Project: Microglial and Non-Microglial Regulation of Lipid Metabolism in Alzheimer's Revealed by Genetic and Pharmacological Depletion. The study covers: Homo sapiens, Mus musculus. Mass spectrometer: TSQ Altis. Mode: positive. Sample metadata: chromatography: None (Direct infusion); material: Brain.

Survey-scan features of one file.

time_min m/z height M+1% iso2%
0.10 981.9 3.0e5 - -
0.10 984.2 2.2e5 - -
0.12 992.1 2.5e5 - -
0.14 977.9 2.8e5 - -
0.15 983.0 2.8e5 - -
0.16 972.3 2.9e5 - -
0.16 937.7 2.8e5 - -
0.20 967.3 2.7e5 - -
0.21 985.9 3.0e5 - -
0.22 911.8 2.9e5 - -
0.22 933.9 2.8e5 - -
0.23 835.1 2.9e5 - -
0.25 889.1 2.9e5 - -
0.25 936.9 2.8e5 - -
0.25 939.9 2.2e5 - -
0.30 555.6 3.0e5 - -
0.31 988.9 2.7e5 - -
0.34 976.0 2.9e5 - -
0.34 954.3 2.7e5 - -
0.38 890.0 2.9e5 - -
0.38 983.1 2.7e5 - -
0.38 975.0 2.5e5 - -
0.38 917.9 2.7e5 - -
0.38 979.3 2.7e5 - -
0.38 992.1 2.4e5 - -
0.39 838.1 2.7e5 - -
0.41 986.4 2.8e5 - -
0.43 969.0 2.6e5 - -
0.44 845.9 2.3e5 - -
0.49 994.1 2.9e5 - -
0.50 904.1 2.9e5 - -
0.50 935.0 2.8e5 - -
0.51 823.8 2.6e5 - -
0.52 920.8 2.8e5 - -
0.53 979.1 2.8e5 - -
0.53 984.8 2.7e5 - -
0.54 991.1 3.0e5 - -
0.54 917.8 2.5e5 - -
0.55 936.1 2.9e5 - -
0.60 943.0 2.4e5 - -
0.63 951.7 2.8e5 - -
0.65 980.5 2.9e5 - -
0.65 916.7 2.7e5 - -
0.65 905.7 2.5e5 - -
0.66 998.2 2.8e5 - -
0.66 986.0 2.6e5 - -
0.67 985.2 2.6e5 - -
0.67 917.1 2.1e5 - -
0.68 993.6 2.7e5 - -
0.69 955.4 2.9e5 - -
0.69 938.0 2.7e5 - -
0.70 953.0 2.7e5 - -
0.70 963.3 2.7e5 - -
0.73 918.8 2.9e5 - -
0.74 911.0 2.8e5 - -
0.74 927.0 2.2e5 - -
0.74 955.9 2.9e5 - -
0.75 986.3 2.6e5 - -
0.77 896.1 2.9e5 - -
0.77 852.1 2.6e5 - -
0.77 913.9 2.6e5 - -
0.78 996.1 2.3e5 - -
0.78 910.0 1.9e5 - -
0.79 949.4 2.3e5 - -
0.80 834.0 2.6e5 - -
0.80 998.0 2.3e5 - -
0.81 889.1 3.0e5 - -
0.81 851.8 2.7e5 - -
0.82 604.8 2.6e5 - -
0.82 862.1 2.2e5 - -
0.83 926.6 2.5e5 - -
0.84 907.8 2.6e5 - -
0.84 964.1 2.2e5 - -
0.84 885.9 2.1e5 - -
0.86 992.6 2.7e5 - -
0.86 985.6 2.6e5 - -
0.86 910.0 2.5e5 - -
0.86 970.3 2.0e5 - -
0.87 983.6 2.6e5 - -
0.87 951.0 2.5e5 - -
0.89 897.1 3.0e5 - -
0.89 921.8 2.3e5 - -
0.90 745.1 2.7e5 - -
0.90 986.3 2.5e5 - -
0.90 972.0 2.1e5 - -
0.90 923.0 2.6e5 - -
0.91 937.1 2.9e5 - -
0.91 527.6 2.8e5 - -
0.91 918.2 2.6e5 - -
0.92 873.9 2.8e5 - -
0.92 954.3 2.7e5 - -
0.92 995.8 2.1e5 - -
0.93 969.2 2.8e5 - -
0.93 900.0 2.6e5 - -
0.95 900.9 2.9e5 - -
0.95 997.5 2.8e5 - -
0.95 919.8 2.7e5 - -
0.95 980.0 2.5e5 - -
0.95 977.4 2.7e5 - -
0.96 954.7 2.7e5 - -
